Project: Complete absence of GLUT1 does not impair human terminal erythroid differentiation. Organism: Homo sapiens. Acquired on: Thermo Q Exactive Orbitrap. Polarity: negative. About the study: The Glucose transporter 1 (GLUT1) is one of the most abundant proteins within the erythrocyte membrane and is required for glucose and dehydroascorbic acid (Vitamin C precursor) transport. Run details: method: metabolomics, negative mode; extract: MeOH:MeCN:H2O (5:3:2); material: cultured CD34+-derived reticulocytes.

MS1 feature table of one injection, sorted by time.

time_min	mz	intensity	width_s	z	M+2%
0.62	499.0118	4.0e4	2	-	-
0.62	246.8737	3.9e4	2	-	-
0.62	512.8996	3.7e4	1	-	-
0.62	689.0191	3.6e4	2	-	-
0.62	450.9852	3.4e4	1	-	-
0.62	315.0181	3.3e4	1	-	-
0.62	342.8923	3.0e4	2	-	-
0.62	200.9717	2.4e4	2	-	-
0.63	125.0229	6.4e4	2	-	-
0.63	393.0269	6.2e4	1	-	-
0.63	529.0015	5.8e4	1	-	-
0.63	553.0461	5.8e4	2	-	-
0.63	463.0108	5.7e4	1	-	-
0.63	280.9781	5.5e4	2	-	-
0.63	649.1208	5.5e4	1	-	-
0.63	483.1000	5.5e4	1	-	-
0.63	433.0217	5.4e4	1	-	-
0.63	189.0871	5.3e4	1	-	-
0.63	514.9857	5.0e4	2	-	-
0.63	504.9569	5.0e4	2	-	-
0.63	81.9517	4.9e4	1	-	-
0.63	506.9540	4.7e4	1	-	-
0.63	543.0170	4.5e4	1	-	-
0.63	452.9434	4.5e4	1	-	-
0.63	341.1085	4.4e4	1	-	-
0.63	523.0561	4.3e4	1	-	-
0.63	83.0122	4.3e4	2	-	-
0.63	462.9726	4.2e4	2	-	-
0.63	473.0013	4.2e4	2	-	-
0.63	447.0367	4.0e4	1	-	-
0.63	567.0610	4.0e4	1	-	-
0.63	476.9878	3.6e4	1	-	-
0.63	134.0457	3.5e4	7	-	-
0.63	221.0657	3.5e4	2	-	-
0.63	238.9932	3.1e4	6	-	-
0.63	80.9636	2.6e4	1	-	-
0.63	520.9307	2.4e4	1	-	-
0.63	380.9135	2.0e4	4	-	-
0.63	350.9628	1.9e4	2	-	-
0.63	83.0234	6.3e4	4	-	-
0.63	633.1470	5.9e4	1	-	-
0.63	525.0145	5.6e4	1	-	-
0.63	130.0607	5.5e4	1	-	-
0.63	539.0299	5.1e4	2	-	-
0.63	487.0166	5.1e4	1	-	-
0.63	298.1139	4.6e4	1	-	-
0.63	350.9240	3.6e4	5	-	-
0.63	296.9522	3.5e4	2	-	-
0.63	530.9595	3.3e4	2	-	-
0.63	138.9999	2.9e4	3	-	-
0.63	530.9978	2.6e4	2	-	-
0.63	97.0279	2.0e4	1	-	-
0.64	282.9364	4.1e4	4	-	-
0.64	220.0819	3.2e4	2	-	-
0.64	182.0421	1.8e4	2	-	-
0.64	158.9877	1.6e4	6	-	-
0.64	144.9719	1.6e4	7	-	-
0.65	187.0966	1.7e4	2	-	-
0.65	298.9105	9.8e3	3	-	-
0.66	116.0702	3.4e4	1	-	-
0.66	402.9995	2.5e4	6	-	-
0.66	87.0435	1.7e4	4	-	-
0.66	322.9312	1.5e4	4	-	-
0.66	173.0807	1.2e4	2	-	-
0.66	485.0026	1.1e4	5	-	-
0.66	514.9300	7.5e3	3	-	-
0.66	368.8951	6.8e3	4	-	-
0.66	198.0875	5.9e4	2	-	-
0.66	270.8793	3.0e4	7	-	-
0.66	186.9171	2.8e4	5	-	-
0.66	130.0859	2.7e4	2	-	-
0.66	180.0651	2.2e4	2	-	-
0.66	352.8822	2.2e4	6	-	-
0.66	270.9183	2.1e4	5	-	-
0.66	404.8956	2.0e4	5	-	-
0.66	340.8639	1.3e4	8	-	-
0.66	284.9338	1.3e4	4	-	-
0.66	388.9217	1.3e4	5	-	-
0.66	188.9142	1.2e4	3	-	-
0.66	198.0737	1.1e4	3	-	-
0.66	406.8926	8.4e3	5	-	-
0.66	224.0224	7.7e3	5	-	-
0.67	306.9188	5.4e4	7	-	-
0.67	322.8926	5.3e4	6	-	-
0.67	320.9343	4.6e4	6	-	-
0.67	336.9084	4.5e4	7	-	-
0.67	338.8664	2.8e4	7	-	-
0.67	256.9024	2.8e4	8	-	-
0.67	324.8896	2.1e4	7	-	-
0.67	390.8799	1.8e4	6	-	-
0.67	418.9737	1.2e4	4	-	-
0.67	157.9929	9.9e3	5	-	-
0.67	354.8407	8.3e3	6	-	-
0.67	598.8919	7.9e3	3	-	-
0.67	504.8698	7.9e3	2	-	-
0.67	540.8702	7.4e3	6	-	-
0.67	554.8862	6.7e3	3	-	-
0.67	151.0387	6.5e3	2	-	-
0.68	420.8696	1.8e4	5	-	-
0.68	460.8878	1.7e4	4	-	-
0.68	406.8536	1.5e4	6	-	-
0.68	472.8828	1.4e4	6	-	-
0.68	572.8182	1.3e4	5	-	-
0.68	570.8599	1.1e4	5	-	-
0.68	434.8848	1.1e4	5	-	-
0.68	500.9141	1.1e4	3	-	-
0.68	504.8311	1.1e4	4	-	-
0.68	523.0004	1.1e4	4	-	-
0.68	402.9372	1.0e4	5	-	-
0.68	640.8060	1.0e4	5	-	-
0.68	272.8766	9.5e3	8	-	-
0.68	516.8878	9.0e3	4	-	-
0.68	542.8287	8.5e3	6	-	-
0.68	586.8340	8.3e3	4	-	-
0.68	724.7669	7.9e3	3	-	-
0.68	436.8432	7.8e3	5	-	-
0.68	650.9667	7.7e3	2	-	-
0.68	593.0016	7.0e3	3	-	-
0.68	422.8279	7.0e3	6	-	-
0.68	374.0139	6.8e3	2	-	-
0.68	654.8209	6.8e3	2	-	-
0.68	488.8954	6.4e3	2	-	-
0.68	474.8795	6.1e3	6	-	-
0.68	500.9763	5.5e3	2	-	-
0.69	442.9557	5.3e4	4	-	-
0.69	444.9140	4.8e4	5	-	-
0.69	426.9818	3.7e4	5	-	-
0.69	384.9349	3.7e4	6	-	-
0.69	540.9326	3.1e4	4	-	-
0.69	524.9586	3.1e4	4	-	-
0.69	470.9870	2.7e4	5	-	-
0.69	538.9744	2.6e4	4	-	-
0.69	440.9975	2.6e4	5	-	-
0.69	554.9482	2.4e4	5	-	-
0.69	322.9550	2.1e4	6	-	-
0.69	455.0132	1.9e4	5	-	-
0.69	488.8569	1.7e4	6	-	-
0.69	592.9461	1.7e4	4	-	-
0.69	552.9903	1.6e4	4	-	-
0.69	474.8417	1.6e4	6	-	-
0.69	508.9845	1.5e4	4	-	-
0.69	556.8443	1.2e4	4	-	-
0.69	364.9083	1.1e4	6	-	-
0.69	718.8240	1.0e4	5	-	-
0.69	490.8156	9.0e3	8	-	-
0.69	624.8324	8.6e3	4	-	-
0.69	660.9341	7.7e3	2	-	-
0.69	638.8478	7.5e3	4	-	-
0.69	430.9361	7.5e3	5	-	-
0.69	420.9318	7.3e3	3	-	-
0.69	652.9253	7.1e3	2	-	-
0.69	492.8126	7.0e3	6	-	-
0.69	143.9772	7.0e3	6	-	-
0.69	476.8377	6.7e3	7	-	-
0.69	212.9600	6.6e3	4	-	-
0.69	308.9789	6.4e3	4	-	-
0.69	542.9307	4.9e3	2	-	-
0.70	224.9776	5.6e4	7	-	-
0.70	376.9267	5.3e4	5	-	-
0.70	294.9236	5.2e4	7	-	-
0.70	398.9504	4.7e4	5	-	-
0.70	390.9425	4.5e4	5	-	-
0.70	512.9011	4.1e4	4	-	-
0.70	458.9298	3.8e4	5	-	-
0.70	308.9394	3.6e4	6	-	-
0.70	472.9453	3.2e4	4	-	-
0.70	404.9579	2.8e4	5	-	-
0.70	594.9043	2.4e4	4	-	-
0.70	564.9148	2.3e4	5	-	-
0.70	466.9378	2.1e4	5	-	-
0.70	542.8906	2.0e4	4	-	-
0.70	552.8575	1.9e4	6	-	-
0.70	650.8352	1.8e4	6	-	-
0.70	494.9688	1.6e4	4	-	-
0.70	606.9622	1.5e4	4	-	-
0.70	392.9004	1.3e4	5	-	-
0.70	530.8328	1.3e4	5	-	-
0.70	474.9034	1.3e4	5	-	-
0.70	350.8930	1.2e4	7	-	-
0.70	636.9513	1.1e4	3	-	-
0.70	265.9375	1.1e4	7	-	-
0.70	548.9411	9.4e3	3	-	-
0.70	746.8563	9.2e3	2	-	-
0.70	632.9025	9.0e3	4	-	-
0.70	518.8467	8.3e3	2	-	-
0.70	562.9563	7.6e3	2	-	-
0.70	530.8733	6.6e3	2	-	-
0.70	584.8454	5.7e3	4	-	-
0.70	388.9842	6.3e4	6	-	-
0.70	428.9400	6.0e4	4	-	-
0.70	498.8858	5.3e4	5	-	-
0.70	430.8983	4.9e4	6	-	-
0.70	496.9274	4.7e4	5	-	-
0.70	482.9117	4.5e4	5	-	-
0.70	456.9715	4.4e4	6	-	-
0.70	526.9169	4.2e4	4	-	-
0.70	510.9427	4.1e4	4	-	-
0.70	484.8701	3.9e4	6	-	-
0.70	580.8887	3.9e4	4	-	-
0.70	566.8729	3.7e4	5	-	-
0.70	596.8627	2.9e4	4	-	-
0.70	528.8750	2.9e4	4	-	-
0.70	582.8470	2.6e4	5	-	-
0.70	446.8722	2.6e4	5	-	-
0.70	622.9360	2.4e4	4	-	-
0.70	634.8610	2.2e4	4	-	-
0.70	608.9204	2.1e4	4	-	-
0.70	578.9302	2.1e4	4	-	-
0.70	266.9323	2.0e4	6	-	-
0.70	486.9609	2.0e4	5	-	-
0.70	550.8992	1.9e4	5	-	-
0.70	556.9063	1.9e4	4	-	-
0.70	610.8783	1.8e4	4	-	-
0.70	648.8769	1.8e4	4	-	-
0.70	568.9636	1.8e4	4	-	-
0.70	624.8938	1.8e4	4	-	-
0.70	678.8662	1.7e4	3	-	-
0.70	664.8505	1.7e4	4	-	-
0.70	662.8928	1.6e4	4	-	-
0.70	666.8089	1.5e4	4	-	-
0.70	690.9239	1.4e4	3	-	-
0.70	638.9097	1.4e4	4	-	-
0.70	676.9078	1.4e4	3	-	-
0.70	452.9222	1.3e4	5	-	-
0.70	488.9191	1.3e4	3	-	-
0.70	732.8394	1.2e4	3	-	-
0.70	692.8816	1.2e4	3	-	-
0.70	646.9188	1.2e4	2	-	-
0.70	570.9222	1.2e4	5	-	-
0.70	618.8867	1.1e4	3	-	-
0.70	620.9773	1.0e4	5	-	-
0.70	680.8249	1.0e4	4	-	-
0.70	762.8277	1.0e4	2	-	-
0.70	406.9160	9.9e3	4	-	-
0.70	514.8987	9.5e3	3	-	-
0.70	432.8953	9.5e3	6	-	-
0.70	612.8365	9.1e3	4	-	-
0.70	534.9252	8.8e3	2	-	-
0.70	558.8026	8.7e3	6	-	-
0.70	500.8820	8.6e3	5	-	-
0.70	490.8542	8.5e3	5	-	-
0.70	502.9351	8.5e3	4	-	-
0.70	544.8494	8.4e3	4	-	-
0.70	296.9216	8.2e3	5	-	-
0.70	674.9496	8.2e3	2	-	-
0.70	416.9196	7.9e3	6	-	-
0.70	498.9235	7.8e3	3	-	-
0.70	558.8647	7.4e3	3	-	-
0.70	720.9129	7.4e3	2	-	-
0.70	604.8712	7.1e3	3	-	-
0.70	310.8976	7.1e3	4	-	-
0.70	694.8411	7.0e3	2	-	-
0.70	576.9716	6.7e3	3	-	-
0.70	708.8570	6.7e3	2	-	-
0.70	484.9073	6.0e3	6	-	-
0.70	310.9374	5.3e3	3	-	-
0.71	400.9088	5.8e4	6	-	-
0.71	416.8829	4.7e4	6	-	-
0.71	514.8592	3.1e4	6	-	-
0.71	468.8961	3.0e4	6	-	-
0.71	432.8566	2.3e4	6	-	-
0.71	536.8836	1.4e4	6	-	-
0.71	282.9061	1.3e4	7	-	-
0.71	652.7933	9.8e3	6	-	-
0.71	620.8453	8.8e3	5	-	-
0.71	702.8502	8.1e3	5	-	-
0.71	626.8525	7.2e3	2	-	-
0.71	378.9243	7.1e3	5	-	-
0.71	816.7986	6.2e3	3	-	-
0.71	750.7693	6.1e3	4	-	-
0.71	840.7597	5.8e3	4	-	-
0.72	114.9883	2.6e4	9	-	-
0.72	500.8440	2.6e4	6	-	-
0.72	568.8314	2.0e4	6	-	-
0.72	378.8847	1.9e4	6	-	-
0.72	598.8208	1.3e4	5	-	-
0.72	734.7975	1.1e4	4	-	-
0.72	636.8195	1.1e4	5	-	-
0.72	502.8408	8.3e3	7	-	-
0.72	704.8096	6.6e3	2	-	-
0.72	614.7956	6.2e3	3	-	-
0.73	226.9358	8.4e3	7	-	-
0.73	516.8569	7.6e3	6	-	-
0.73	756.7981	6.1e3	4	-	-
0.73	570.8293	5.6e3	4	-	-
0.74	304.9267	4.3e4	7	-	-
0.74	99.0047	3.9e4	9	-	-
0.74	234.9806	2.8e4	8	-	-
0.74	302.9683	2.7e4	8	-	-
0.74	364.8693	2.3e4	7	-	-
0.74	212.9202	2.0e4	8	-	-
0.74	250.9547	1.8e4	8	-	-
0.74	334.9171	1.5e4	10	-	-
0.74	166.9925	1.5e4	10	-	-
0.74	690.7701	1.3e4	5	-	-
0.74	296.8820	1.2e4	7	-	-
0.74	516.8176	1.1e4	6	-	-
0.74	584.8058	1.0e4	5	-	-
0.74	278.9239	1.0e4	9	-	-
0.74	213.0848	1.0e4	8	-	-
0.74	418.8788	1.0e4	8	-	-
0.74	574.8602	8.8e3	5	-	-
0.74	680.7416	8.2e3	5	-	-
0.74	454.9171	8.0e3	6	-	-
0.74	688.8102	7.7e3	6	-	-
0.74	520.8885	7.7e3	7	-	-
0.74	704.7834	7.6e3	5	-	-
0.74	114.9788	7.6e3	12	-	-
0.74	550.8782	6.9e3	7	-	-
0.74	400.9447	6.7e3	3	-	-
0.74	366.8672	6.6e3	5	-	-
0.74	588.8761	6.4e3	5	-	-
0.74	732.7557	5.2e3	2	-	-
0.74	526.8345	4.2e3	7	-	-
0.75	220.9649	6.3e4	8	-	-
0.75	522.8469	2.2e4	6	-	-
0.75	388.8881	1.7e4	8	-	-
0.75	590.8346	1.6e4	7	-	-
0.75	402.9037	1.6e4	7	-	-
0.75	386.9297	1.4e4	7	-	-
0.75	674.7960	1.4e4	4	-	-
0.75	604.8500	1.4e4	6	-	-
0.75	552.8364	1.4e4	7	-	-
0.75	468.8753	1.4e4	7	-	-
0.75	620.8240	1.3e4	6	-	-
0.75	294.8978	1.3e4	7	-	-
0.75	506.8730	1.1e4	6	-	-
0.75	486.8657	1.0e4	6	-	-
0.75	210.9360	1.0e4	9	-	-
0.75	368.9401	1.0e4	7	-	-
0.75	452.9015	9.4e3	7	-	-
0.75	470.8909	9.0e3	8	-	-
0.75	568.8103	8.9e3	7	-	-
0.75	596.7805	8.8e3	6	-	-
0.75	638.7553	8.2e3	4	-	-
0.75	672.8371	8.1e3	5	-	-
0.75	658.8229	7.9e3	6	-	-
0.75	636.7964	7.7e3	6	-	-
0.75	742.7843	7.3e3	5	-	-
0.75	434.8532	6.7e3	6	-	-
0.75	706.7437	6.6e3	4	-	-
0.75	592.8301	6.5e3	6	-	-
0.75	612.7539	6.4e3	6	-	-
0.75	772.7713	6.2e3	4	-	-
0.75	676.7926	6.1e3	5	-	-
0.75	338.8875	5.6e3	9	-	-
0.75	500.8233	4.7e3	9	-	-
0.75	292.9398	4.5e3	6	-	-
0.75	762.7450	4.2e3	4	-	-
0.75	414.9033	3.5e3	10	-	-
0.75	538.8209	2.2e4	7	-	-
0.75	606.8086	1.8e4	6	-	-
0.75	622.7822	1.7e4	6	-	-
0.75	372.9140	1.6e4	6	-	-
0.75	438.8858	1.5e4	7	-	-
0.75	536.8624	1.3e4	8	-	-
0.75	484.8494	9.5e3	9	-	-
0.75	356.9401	9.3e3	6	-	-
0.75	758.7569	8.2e3	4	-	-
0.75	440.9016	8.0e3	5	-	-
0.75	580.8061	6.7e3	5	-	-
0.75	488.8236	6.4e3	4	-	-
0.75	608.8056	6.0e3	7	-	-
0.75	646.8024	5.9e3	5	-	-
0.75	664.7691	5.9e3	5	-	-
0.75	692.7669	5.3e3	4	-	-
0.75	774.7317	5.2e3	4	-	-
0.75	378.8591	4.9e3	6	-	-
0.75	610.7955	4.7e3	4	-	-
0.75	496.8450	4.6e3	6	-	-
0.75	323.0497	3.9e3	4	-	-
0.75	622.8215	3.8e3	5	-	-
0.76	288.9528	3.5e4	9	-	-
0.76	320.9006	2.8e4	8	-	-
0.76	370.8985	2.7e4	8	-	-
0.76	454.8598	2.3e4	6	-	-
0.76	318.9423	2.2e4	8	-	-
0.76	470.8335	2.1e4	8	-	-
0.76	354.9246	2.0e4	7	-	-
0.76	554.7947	1.7e4	6	-	-
0.76	336.8746	1.3e4	8	-	-
0.76	456.8753	1.2e4	7	-	-
0.76	404.8619	1.1e4	7	-	-
0.76	528.7923	8.7e3	5	-	-
0.76	360.8693	7.2e3	6	-	-
0.76	444.8307	6.9e3	6	-	-
0.76	570.7676	6.5e3	6	-	-
0.76	662.7762	6.4e3	4	-	-
0.76	562.8398	6.3e3	6	-	-
0.76	556.7924	6.0e3	6	-	-
0.76	624.7805	5.9e3	5	-	-
0.76	524.8430	5.7e3	9	-	-
0.76	422.9120	5.6e3	5	-	-
0.76	544.7662	5.5e3	8	-	-
0.76	327.0607	5.3e3	10	-	-
0.76	630.8273	4.8e3	4	-	-
0.76	660.8179	4.7e3	6	-	-
0.76	576.8554	4.4e3	4	-	-
0.76	130.9624	3.3e3	7	-	-
0.77	472.8491	9.9e3	7	-	-
